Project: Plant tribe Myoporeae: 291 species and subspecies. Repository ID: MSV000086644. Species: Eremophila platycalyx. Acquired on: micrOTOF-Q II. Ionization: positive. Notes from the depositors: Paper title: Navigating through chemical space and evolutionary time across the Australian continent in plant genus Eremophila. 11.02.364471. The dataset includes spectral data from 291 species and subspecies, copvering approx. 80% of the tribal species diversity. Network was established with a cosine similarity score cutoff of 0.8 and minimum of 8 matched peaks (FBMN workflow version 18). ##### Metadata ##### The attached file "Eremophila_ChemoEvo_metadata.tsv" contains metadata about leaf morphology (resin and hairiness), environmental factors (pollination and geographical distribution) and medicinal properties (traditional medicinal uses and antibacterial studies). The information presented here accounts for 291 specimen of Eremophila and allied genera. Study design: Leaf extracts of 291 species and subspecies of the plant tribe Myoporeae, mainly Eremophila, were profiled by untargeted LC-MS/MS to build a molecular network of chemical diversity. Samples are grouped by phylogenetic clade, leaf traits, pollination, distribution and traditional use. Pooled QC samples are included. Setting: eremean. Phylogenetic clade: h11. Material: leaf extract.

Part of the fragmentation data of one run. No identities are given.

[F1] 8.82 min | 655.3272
<109.1006, 16>
<175.0750, 6>
<229.1192, 10>
<239.1735, 8>
<249.1200, 15>
<257.1124, 7>
<275.1336, 16>
<285.1841, 100>
<286.1902, 17>
<295.1629, 21>
<313.1778, 83>
<314.1882, 11>
<331.1900, 18>
<349.1988, 20>

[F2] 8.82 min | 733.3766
<109.1012, 10>
<219.0605, 9>
<239.1842, 10>
<267.1772, 10>
<275.1261, 15>
<285.1829, 81>
<286.1852, 20>
<295.1721, 17>
<313.1793, 100>
<314.1931, 22>
<331.1914, 27>
<332.1932, 12>
<349.2018, 42>
<350.2009, 9>

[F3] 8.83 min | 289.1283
<67.0534, 25>
<85.0643, 43>
<107.0493, 6>
<117.0743, 6>
<129.0707, 8>
<131.0482, 100>
<132.0512, 10>
<143.0840, 5>
<161.1405, 4>
<187.0727, 9>
<204.0787, 24>
<205.0864, 23>
<271.1291, 10>
<272.1411, 4>

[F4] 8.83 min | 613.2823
<82.0777, 4>
<85.0651, 7>
<271.1322, 15>
<272.1534, 5>
<289.1411, 100>
<290.1434, 24>
<290.1939, 6>
<295.1999, 4>
<326.1710, 4>

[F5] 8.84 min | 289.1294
<67.0538, 23>
<85.0654, 51>
<86.0667, 6>
<107.0575, 7>
<117.0723, 6>
<129.0672, 7>
<131.0494, 100>
<132.0508, 11>
<143.0880, 7>
<145.0644, 9>
<187.0752, 7>
<204.0762, 20>
<205.0833, 24>
<271.1318, 6>

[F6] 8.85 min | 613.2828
<85.0637, 6>
<271.1321, 18>
<272.1404, 6>
<289.1421, 100>
<290.1447, 14>

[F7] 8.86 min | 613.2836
<85.0671, 6>
<271.1294, 15>
<289.1419, 100>
<290.1505, 19>

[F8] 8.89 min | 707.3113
<149.0953, 59>
<167.1049, 57>
<168.1144, 7>
<177.0565, 30>
<178.0600, 8>
<195.0635, 24>
<308.2781, 7>
<311.1496, 100>
<312.1508, 17>
<329.1555, 39>
<330.1594, 12>
<343.1522, 13>
<344.1634, 8>
<361.1634, 8>

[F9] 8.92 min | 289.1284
<67.0539, 26>
<85.0655, 49>
<107.0490, 8>
<117.0676, 9>
<129.0699, 9>
<131.0489, 100>
<132.0547, 10>
<133.0600, 6>
<143.1012, 4>
<145.0654, 11>
<204.0781, 26>
<205.0856, 23>
<206.0864, 5>
<271.1293, 10>

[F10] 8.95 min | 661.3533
<145.1011, 8>
<229.1293, 15>
<239.1787, 18>
<245.1144, 9>
<257.1166, 28>
<261.1237, 10>
<275.1275, 27>
<285.1851, 95>
<286.1870, 20>
<295.1649, 17>
<313.1793, 100>
<314.1815, 24>
<331.1905, 36>
<643.3754, 8>

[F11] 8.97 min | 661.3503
<69.0701, 8>
<175.0724, 8>
<217.1266, 7>
<229.1240, 27>
<239.1802, 11>
<257.1192, 26>
<275.1257, 27>
<285.1852, 92>
<286.1905, 20>
<295.1668, 13>
<313.1796, 100>
<314.1801, 23>
<331.1889, 35>
<332.1988, 9>

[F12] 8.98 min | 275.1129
<91.0552, 11>
<117.0689, 11>
<129.0712, 32>
<131.0825, 14>
<143.0849, 24>
<155.0840, 24>
<157.0980, 20>
<169.0990, 19>
<183.1174, 100>
<184.1182, 17>
<185.1350, 10>
<201.0877, 15>
<211.1224, 23>
<229.1216, 52>

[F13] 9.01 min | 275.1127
<119.0874, 9>
<129.0677, 19>
<143.0873, 30>
<157.1043, 14>
<168.0913, 9>
<173.0563, 10>
<183.1175, 100>
<184.1220, 13>
<185.1289, 20>
<201.1267, 12>
<211.1063, 24>
<212.1266, 10>
<229.1217, 32>
<257.1147, 18>

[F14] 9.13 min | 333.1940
<69.0712, 97>
<74.0643, 68>
<95.0865, 64>
<117.0696, 98>
<131.0887, 64>
<133.1029, 61>
<145.1040, 73>
<159.1174, 58>
<173.1294, 55>
<185.1290, 65>
<231.1388, 86>
<276.2326, 100>
<297.1821, 62>
<316.2563, 68>

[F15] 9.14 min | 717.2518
<177.0549, 100>
<178.0587, 18>
<315.1954, 5>
<317.2087, 5>
<321.0893, 6>
<331.1887, 6>
<333.2023, 10>
<339.1131, 21>
<340.1229, 8>

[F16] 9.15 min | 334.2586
<74.0589, 26>
<91.0541, 28>
<93.0705, 30>
<95.0841, 27>
<105.0708, 34>
<129.0706, 32>
<131.0812, 25>
<135.1211, 24>
<145.0990, 43>
<159.1055, 21>
<213.1263, 29>
<276.2274, 100>
<276.2747, 33>
<297.1786, 21>

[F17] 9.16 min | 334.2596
<83.0464, 32>
<105.0724, 55>
<105.1000, 28>
<107.0835, 28>
<117.0715, 41>
<121.0892, 39>
<131.0859, 44>
<133.1021, 29>
<145.0983, 45>
<169.1297, 34>
<219.1282, 28>
<251.1777, 32>
<276.2306, 100>
<297.1859, 33>

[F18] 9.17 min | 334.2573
<88.0779, 23>
<95.0849, 33>
<105.0706, 51>
<107.0869, 52>
<131.0833, 42>
<133.0987, 28>
<143.0851, 37>
<145.1043, 47>
<157.0995, 24>
<159.1199, 25>
<171.1109, 22>
<185.1376, 42>
<212.1054, 22>
<276.2336, 100>

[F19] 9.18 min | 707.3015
<121.0988, 9>
<145.0471, 12>
<149.0952, 83>
<167.1075, 86>
<177.0550, 63>
<195.0635, 29>
<275.1239, 9>
<293.1359, 13>
<311.1501, 100>
<312.1478, 31>
<329.1580, 59>
<330.1630, 15>
<343.1507, 24>
<344.1477, 9>

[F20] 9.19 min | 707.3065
<149.0968, 83>
<167.1074, 60>
<168.1054, 10>
<177.0552, 49>
<178.0626, 7>
<195.0608, 22>
<293.1323, 13>
<294.1403, 9>
<311.1472, 100>
<312.1479, 19>
<329.1584, 44>
<330.1623, 9>
<330.2033, 8>
<343.1557, 24>

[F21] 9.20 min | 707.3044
<81.0704, 9>
<149.0951, 96>
<150.0977, 15>
<167.1066, 80>
<168.1074, 9>
<177.0547, 53>
<195.0651, 39>
<293.1371, 21>
<311.1472, 100>
<312.1520, 25>
<329.1572, 44>
<330.1736, 10>
<343.1539, 24>
<344.1536, 11>

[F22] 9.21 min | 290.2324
<69.0674, 8>
<95.0844, 5>
<100.0766, 9>
<105.0706, 5>
<109.1003, 6>
<121.0978, 6>
<122.0952, 9>
<131.0494, 6>
<133.0988, 6>
<147.1136, 6>
<159.1207, 5>
<232.2051, 100>
<233.2102, 18>
<272.2320, 7>

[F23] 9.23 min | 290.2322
<69.0689, 11>
<95.0850, 7>
<100.0757, 8>
<109.0988, 6>
<121.0953, 6>
<122.0970, 11>
<133.1021, 4>
<148.1094, 9>
<232.2068, 100>
<233.2084, 20>

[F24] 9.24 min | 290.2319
<69.0690, 10>
<81.0689, 7>
<95.0830, 8>
<100.0753, 9>
<107.0870, 4>
<121.1019, 5>
<122.0974, 8>
<133.1015, 4>
<148.1128, 6>
<232.2048, 100>
<233.2099, 16>

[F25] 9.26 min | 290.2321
<69.0703, 8>
<95.0863, 4>
<100.0745, 10>
<105.0672, 5>
<109.1002, 8>
<121.0979, 5>
<122.0960, 12>
<133.1003, 5>
<147.1174, 5>
<148.1130, 8>
<232.2043, 100>
<233.2108, 19>

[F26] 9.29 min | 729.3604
<81.0688, 15>
<97.0646, 22>
<161.0592, 16>
<197.1299, 18>
<243.1394, 27>
<255.1660, 16>
<283.1636, 24>
<285.1851, 100>
<286.1864, 15>
<311.1624, 17>
<313.1789, 82>
<329.1725, 16>
<331.1875, 22>
<365.1920, 33>

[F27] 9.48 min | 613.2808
<85.0643, 9>
<101.0632, 6>
<187.0738, 6>
<197.1318, 38>
<215.1417, 48>
<243.1384, 77>
<244.1369, 16>
<254.1141, 7>
<261.1498, 20>
<271.1341, 75>
<272.1368, 8>
<289.1429, 100>
<290.1474, 24>
<307.1550, 23>

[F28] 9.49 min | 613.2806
<85.0657, 8>
<161.0576, 8>
<197.1319, 41>
<215.1459, 38>
<216.1428, 10>
<233.1152, 12>
<243.1357, 100>
<244.1402, 12>
<261.1459, 13>
<271.1327, 74>
<272.1359, 20>
<289.1449, 93>
<290.1472, 17>
<307.1495, 29>

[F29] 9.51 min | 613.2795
<85.0612, 8>
<197.1317, 29>
<215.1425, 47>
<216.1459, 12>
<243.1382, 92>
<244.1384, 19>
<253.1253, 10>
<261.1477, 16>
<271.1342, 66>
<272.1371, 9>
<289.1435, 100>
<290.1479, 21>
<307.1518, 28>
<308.1511, 8>

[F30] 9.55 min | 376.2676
<98.0588, 49>
<105.0683, 31>
<109.1106, 28>
<318.2404, 100>
<325.1387, 36>
<342.1453, 26>
<343.1845, 34>
<361.1641, 26>

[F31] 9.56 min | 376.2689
<87.0441, 56>
<98.0566, 61>
<232.2195, 56>
<249.1902, 45>
<287.1051, 43>
<313.1920, 69>
<318.2393, 100>
<319.2520, 77>
<325.1433, 60>
<343.1471, 75>
<361.1689, 52>
<362.0647, 81>
<362.1254, 49>

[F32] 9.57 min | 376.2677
<69.0659, 41>
<95.0460, 38>
<98.0594, 90>
<124.0798, 33>
<180.1324, 38>
<318.2408, 100>
<319.2563, 47>
<326.1298, 41>
<343.1458, 53>
<361.1648, 90>
<362.0627, 37>

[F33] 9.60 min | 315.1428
<105.0683, 7>
<107.0477, 7>
<123.1136, 7>
<130.0816, 7>
<131.0488, 100>
<131.0959, 8>
<133.0618, 7>
<143.0838, 8>
<145.0652, 11>
<204.0792, 23>
<205.0841, 20>
<212.1104, 9>
<231.1008, 35>
<232.1011, 8>

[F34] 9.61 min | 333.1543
<85.0274, 11>
<131.0505, 21>
<131.0871, 7>
<149.0611, 8>
<185.0910, 6>
<187.0792, 7>
<203.0703, 7>
<204.0786, 12>
<205.0896, 8>
<231.1017, 46>
<232.1031, 10>
<269.1540, 9>
<315.1592, 100>
<316.1602, 20>

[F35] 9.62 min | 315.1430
<71.0497, 11>
<81.0669, 5>
<93.0700, 5>
<95.0845, 7>
<131.0493, 100>
<132.0527, 11>
<133.0980, 7>
<145.0650, 9>
<147.1193, 5>
<151.0939, 5>
<185.1283, 6>
<204.0775, 27>
<205.0854, 21>
<231.1006, 29>

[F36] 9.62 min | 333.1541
<81.0636, 7>
<85.0264, 15>
<131.0493, 12>
<131.0797, 5>
<187.0785, 5>
<204.0775, 25>
<205.0838, 11>
<231.0956, 34>
<232.1006, 12>
<269.1514, 7>
<297.1496, 10>
<315.1582, 100>
<316.1579, 28>
<331.0765, 7>

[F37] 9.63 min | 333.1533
<85.0276, 19>
<95.0859, 5>
<109.0997, 5>
<131.0476, 21>
<203.0635, 7>
<204.0779, 16>
<205.0840, 8>
<231.1008, 43>
<269.1588, 5>
<297.1396, 6>
<299.0477, 6>
<315.1568, 100>
<316.1652, 24>
<331.0747, 6>

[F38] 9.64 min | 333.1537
<85.0266, 10>
<91.0540, 8>
<117.0690, 8>
<131.0471, 11>
<145.0649, 7>
<203.0701, 9>
<204.0779, 20>
<205.0856, 14>
<231.1015, 45>
<232.1084, 15>
<269.1501, 9>
<297.1529, 13>
<315.1551, 100>
<316.1656, 14>

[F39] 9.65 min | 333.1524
<71.0468, 9>
<85.0277, 15>
<131.0497, 19>
<149.0573, 11>
<204.0743, 20>
<205.0828, 13>
<231.1029, 41>
<232.1012, 9>
<269.1487, 19>
<297.1686, 8>
<298.0463, 9>
<315.1609, 100>
<316.1564, 31>
<331.0847, 7>

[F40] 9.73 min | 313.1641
<128.0613, 15>
<143.0851, 15>
<155.0482, 33>
<157.1008, 23>
<169.0648, 18>
<169.1023, 17>
<170.0778, 17>
<183.1178, 31>
<196.1329, 18>
<226.1574, 16>
<243.1341, 14>
<257.1176, 100>
<271.1295, 22>
<295.1686, 18>

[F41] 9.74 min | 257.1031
<117.0698, 15>
<128.0648, 9>
<129.0659, 18>
<135.0426, 14>
<141.0699, 22>
<142.0759, 77>
<143.0831, 19>
<154.0767, 14>
<155.0491, 100>
<156.0630, 10>
<168.0913, 10>
<169.0979, 22>
<170.0844, 10>
<239.1092, 9>

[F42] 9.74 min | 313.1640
<129.0728, 11>
<143.0874, 13>
<155.0456, 19>
<155.0811, 15>
<169.0614, 19>
<170.0705, 20>
<183.1178, 24>
<184.1250, 14>
<205.0934, 15>
<211.1163, 20>
<243.1403, 13>
<257.1185, 100>
<258.1107, 16>
<271.1309, 19>

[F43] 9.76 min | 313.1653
<95.0829, 14>
<142.0738, 20>
<143.0917, 25>
<155.0504, 26>
<155.0875, 23>
<157.0985, 15>
<169.0677, 15>
<169.1008, 18>
<170.0743, 20>
<183.1163, 35>
<211.1089, 37>
<226.1340, 15>
<257.1165, 100>
<258.1166, 15>

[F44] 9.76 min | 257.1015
<129.0671, 14>
<135.0456, 15>
<141.0678, 18>
<142.0773, 32>
<143.0856, 18>
<154.0759, 14>
<155.0491, 100>
<156.0504, 15>
<157.0936, 8>
<168.0936, 7>
<169.0997, 16>
<170.0714, 11>
<171.0750, 9>
<239.1068, 10>

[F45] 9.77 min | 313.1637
<105.0655, 17>
<129.0713, 14>
<142.0784, 17>
<155.0484, 32>
<155.0818, 12>
<157.1004, 11>
<169.1216, 21>
<170.0678, 18>
<171.0774, 15>
<183.1196, 22>
<197.1299, 20>
<211.1070, 16>
<257.1149, 100>
<258.1169, 13>

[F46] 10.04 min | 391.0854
<333.0619, 8>
<343.0438, 11>
<358.0675, 18>
<359.0715, 6>
<361.0535, 29>
<362.0519, 6>
<375.0701, 14>
<376.0784, 100>
<377.0807, 20>

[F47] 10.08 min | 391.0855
<333.0576, 8>
<343.0474, 8>
<358.0658, 13>
<359.0730, 4>
<361.0540, 31>
<362.0568, 5>
<375.0707, 12>
<376.0779, 100>
<377.0810, 20>

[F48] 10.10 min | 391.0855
<333.0594, 7>
<343.0438, 9>
<358.0684, 14>
<359.0725, 5>
<361.0546, 31>
<362.0569, 5>
<375.0700, 12>
<376.0780, 100>
<377.0812, 19>

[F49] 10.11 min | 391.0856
<333.0587, 6>
<343.0443, 9>
<358.0667, 12>
<359.0743, 5>
<361.0553, 31>
<362.0588, 5>
<375.0693, 12>
<376.0777, 100>
<377.0819, 18>

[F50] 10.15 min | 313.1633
<142.0777, 16>
<143.0856, 23>
<155.0517, 36>
<157.1007, 14>
<169.0641, 23>
<169.0997, 23>
<170.0758, 18>
<183.1195, 30>
<211.1105, 23>
<226.1346, 10>
<243.1388, 24>
<257.1154, 100>
<258.1213, 25>
<271.1330, 11>

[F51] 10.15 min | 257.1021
<128.0613, 12>
<129.0686, 19>
<135.0432, 9>
<141.0699, 21>
<142.0765, 49>
<143.0839, 16>
<154.0776, 8>
<155.0488, 100>
<156.0546, 11>
<156.0916, 7>
<168.0901, 10>
<169.1031, 17>
<170.0723, 15>
<183.1119, 8>

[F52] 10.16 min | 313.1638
<142.0766, 15>
<143.0849, 12>
<155.0496, 30>
<155.0844, 17>
<157.1009, 12>
<169.0670, 17>
<169.0984, 9>
<170.0743, 15>
<183.1164, 22>
<211.1119, 18>
<243.1380, 12>
<257.1170, 100>
<258.1174, 15>
<271.1316, 11>

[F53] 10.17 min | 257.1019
<128.0612, 8>
<129.0696, 14>
<135.0441, 13>
<141.0695, 18>
<142.0776, 43>
<143.0845, 18>
<154.0757, 13>
<155.0492, 100>
<156.0516, 13>
<156.0866, 5>
<159.0808, 8>
<168.0891, 7>
<169.0993, 16>
<170.0718, 13>

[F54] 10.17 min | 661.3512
<257.1162, 46>
<258.1192, 9>
<313.1792, 100>
<314.1827, 21>

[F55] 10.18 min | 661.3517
<257.1160, 49>
<258.1199, 7>
<313.1783, 100>
<314.1819, 20>

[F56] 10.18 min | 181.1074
<67.0540, 19>
<77.0367, 19>
<79.0524, 18>
<81.0689, 30>
<91.0556, 29>
<93.0687, 100>
<95.0858, 20>
<105.0687, 34>
<107.0842, 94>
<119.0875, 20>
<121.1002, 39>
<135.1180, 43>
<145.1041, 26>
<163.1130, 19>

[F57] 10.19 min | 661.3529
<257.1166, 49>
<258.1192, 8>
<313.1782, 100>
<314.1813, 21>

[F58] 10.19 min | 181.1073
<67.0556, 13>
<79.0549, 24>
<81.0720, 16>
<91.0540, 35>
<93.0706, 78>
<95.0850, 26>
<97.0628, 12>
<105.0707, 30>
<107.0841, 100>
<119.0809, 18>
<121.0674, 15>
<121.1003, 50>
<135.1169, 63>
<163.1142, 21>

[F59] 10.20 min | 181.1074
<79.0545, 39>
<81.0684, 25>
<91.0546, 46>
<93.0712, 89>
<95.0848, 51>
<105.0700, 32>
<107.0856, 100>
<119.0871, 21>
<121.0616, 27>
<121.1021, 53>
<135.1156, 76>
<139.0746, 21>
<145.1001, 22>
<163.1103, 27>

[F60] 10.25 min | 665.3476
<257.1173, 11>
<258.1208, 6>
<299.1612, 6>
<313.1784, 20>
<314.1806, 12>
<315.1814, 8>
<317.1742, 100>
<318.1803, 13>
<335.1868, 19>
<336.1868, 4>

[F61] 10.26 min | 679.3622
<257.1167, 96>
<258.1168, 17>
<313.1782, 100>
<314.1815, 19>

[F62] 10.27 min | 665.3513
<257.1160, 24>
<258.1194, 8>
<259.1224, 7>
<299.1611, 9>
<313.1768, 28>
<314.1805, 15>
<315.1784, 6>
<317.1712, 100>
<318.1744, 16>
<335.1776, 30>
<336.1915, 6>

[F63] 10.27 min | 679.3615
<257.1160, 86>
<258.1196, 16>
<313.1787, 100>
<314.1812, 22>
<331.1856, 6>

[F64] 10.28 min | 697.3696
<257.1163, 84>
<258.1215, 14>
<313.1782, 100>
<314.1830, 25>
<331.1885, 4>

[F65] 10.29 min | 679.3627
<257.1159, 90>
<258.1193, 18>
<313.1795, 100>
<314.1813, 17>
<331.1879, 4>

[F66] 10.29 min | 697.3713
<257.1168, 83>
<258.1194, 16>
<313.1776, 100>
<314.1819, 22>
<331.1884, 6>

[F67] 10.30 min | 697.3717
<257.1173, 97>
<258.1191, 17>
<313.1798, 100>
<314.1848, 19>
<331.1909, 5>
<625.3463, 4>

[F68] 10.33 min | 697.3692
<257.1160, 100>
<258.1195, 14>
<259.1229, 4>
<313.1789, 97>
<314.1813, 25>
<331.1942, 5>
<625.3456, 4>

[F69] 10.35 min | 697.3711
<257.1163, 91>
<258.1178, 19>
<313.1794, 100>
<314.1849, 20>
<331.1930, 6>

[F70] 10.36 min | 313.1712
<129.0687, 14>
<142.0770, 21>
<143.0856, 15>
<155.0481, 44>
<155.0851, 22>
<157.1017, 17>
<169.0659, 21>
<169.0989, 21>
<170.0723, 26>
<183.1156, 26>
<211.1106, 19>
<226.1345, 13>
<257.1169, 100>
<258.1188, 15>

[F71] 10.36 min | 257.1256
<128.0614, 10>
<129.0703, 14>
<135.0443, 12>
<141.0707, 19>
<142.0773, 45>
<143.0832, 21>
<145.0626, 9>
<154.0757, 9>
<155.0499, 100>
<156.0504, 11>
<169.0679, 7>
<169.0996, 11>
<170.0731, 14>
<183.1155, 7>

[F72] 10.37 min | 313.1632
<142.0774, 21>
<143.0840, 23>
<155.0488, 30>
<155.0817, 20>
<157.0981, 20>
<169.0644, 22>
<169.0987, 17>
<170.0719, 21>
<183.1171, 31>
<211.1094, 16>
<243.1380, 17>
<257.1162, 100>
<258.1195, 17>
<271.1340, 12>

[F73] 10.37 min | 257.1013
<117.0702, 8>
<129.0690, 14>
<135.0436, 14>
<141.0692, 16>
<142.0771, 49>
<143.0835, 17>
<154.0780, 9>
<155.0487, 100>
<156.0544, 12>
<156.0907, 7>
<169.0659, 9>
<169.0993, 16>
<170.0729, 17>
<183.1138, 8>

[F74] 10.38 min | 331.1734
<117.0689, 21>
<129.0666, 17>
<155.0484, 13>
<159.1131, 12>
<161.0592, 15>
<173.0588, 19>
<187.0718, 12>
<195.1135, 14>
<203.1128, 16>
<239.1060, 17>
<257.1187, 33>
<295.1697, 18>
<313.1818, 100>
<314.1856, 20>

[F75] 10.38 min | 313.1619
<142.0775, 25>
<143.0861, 29>
<155.0507, 37>
<155.0839, 30>
<157.1007, 26>
<169.0653, 30>
<169.0997, 16>
<170.0711, 27>
<183.1162, 45>
<211.1131, 20>
<243.1361, 16>
<257.1162, 100>
<258.1245, 17>
<271.1317, 17>

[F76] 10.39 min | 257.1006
<128.0631, 9>
<129.0684, 15>
<135.0443, 15>
<141.0703, 18>
<142.0766, 48>
<143.0848, 12>
<154.0765, 12>
<155.0487, 100>
<156.0511, 12>
<168.0918, 7>
<169.1021, 14>
<170.0734, 15>
<183.1147, 8>
<239.1029, 8>

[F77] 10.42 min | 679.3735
<239.0999, 4>
<257.1160, 98>
<258.1162, 15>
<313.1788, 100>
<314.1848, 19>
<331.1910, 6>
<607.3265, 5>
<625.3445, 4>

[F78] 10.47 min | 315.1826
<69.0690, 8>
<81.0682, 15>
<107.0827, 8>
<118.0727, 9>
<129.0695, 10>
<143.0867, 12>
<145.0998, 8>
<155.0467, 19>
<157.0943, 13>
<169.0609, 21>
<170.0685, 9>
<257.1198, 28>
<258.1172, 10>
<313.1769, 100>

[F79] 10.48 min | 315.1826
<69.0694, 12>
<129.0718, 8>
<149.0551, 10>
<155.0484, 12>
<155.0858, 10>
<157.0995, 15>
<169.1015, 12>
<170.0678, 14>
<183.1154, 13>
<211.1389, 9>
<257.1164, 43>
<258.1143, 12>
<271.1336, 9>
<313.1793, 100>

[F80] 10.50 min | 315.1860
<117.0695, 10>
<129.0667, 10>
<143.0838, 17>
<155.0547, 11>
<155.0914, 12>
<156.0549, 10>
<169.0617, 18>
<171.0810, 8>
<183.1169, 14>
<211.1135, 10>
<257.1126, 18>
<271.1348, 9>
<313.1815, 100>
<315.1905, 41>

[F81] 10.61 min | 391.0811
<285.0325, 9>
<315.0666, 8>
<330.0923, 10>
<333.0543, 19>
<334.0615, 9>
<347.0727, 10>
<358.0712, 26>
<359.0714, 16>
<359.1220, 17>
<361.0522, 71>
<362.0605, 9>
<375.0697, 30>
<376.0780, 100>
<377.0788, 32>

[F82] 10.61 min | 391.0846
<302.1852, 6>
<315.0593, 10>
<333.0623, 20>
<334.0613, 9>
<343.0431, 10>
<345.2939, 6>
<346.0257, 7>
<358.0645, 34>
<359.0806, 12>
<361.0502, 61>
<362.0600, 19>
<375.0694, 30>
<376.0793, 100>
<377.0865, 25>

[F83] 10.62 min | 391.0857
<287.0521, 7>
<316.0622, 7>
<327.0392, 16>
<333.0633, 24>
<334.0520, 7>
<343.0931, 6>
<358.0705, 29>
<359.0760, 12>
<361.0573, 45>
<362.0541, 20>
<363.0465, 7>
<375.0682, 28>
<376.0771, 100>
<377.0826, 16>

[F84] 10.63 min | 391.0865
<220.9589, 6>
<327.0521, 10>
<329.0299, 11>
<330.0638, 11>
<333.0534, 29>
<343.0531, 26>
<358.0659, 31>
<359.0796, 10>
<361.0565, 80>
<361.1930, 11>
<362.0577, 14>
<375.0618, 53>
<376.0792, 100>
<377.0782, 27>

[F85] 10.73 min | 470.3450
<181.1351, 100>

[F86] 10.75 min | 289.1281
<67.0532, 26>
<85.0640, 44>
<107.0533, 6>
<117.0691, 6>
<119.0896, 8>
<131.0483, 100>
<132.0512, 7>
<143.0831, 7>
<187.0722, 9>
<204.0797, 21>
<205.0835, 25>
<271.1307, 18>
<271.1768, 6>
<272.1343, 7>

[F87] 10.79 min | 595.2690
<271.1331, 23>
<272.1402, 5>
<289.1428, 100>
<290.1457, 18>
<559.2606, 5>

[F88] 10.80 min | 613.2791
<85.0658, 6>
<271.1316, 19>
<272.1331, 5>
<289.1419, 100>
<290.1448, 20>

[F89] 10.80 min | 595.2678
<271.1312, 27>
<272.1369, 4>
<289.1426, 100>
<290.1463, 13>

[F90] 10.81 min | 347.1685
<85.0629, 26>
<117.0696, 71>
<131.0824, 24>
<135.0440, 37>
<143.0876, 31>
<161.0602, 33>
<173.0591, 20>
<187.0755, 30>
<203.0717, 71>
<253.1193, 28>
<271.1325, 100>
<272.1353, 24>
<289.1447, 21>
<329.1723, 30>

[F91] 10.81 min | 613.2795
<85.0645, 8>
<271.1318, 17>
<289.1429, 100>
<290.1478, 16>
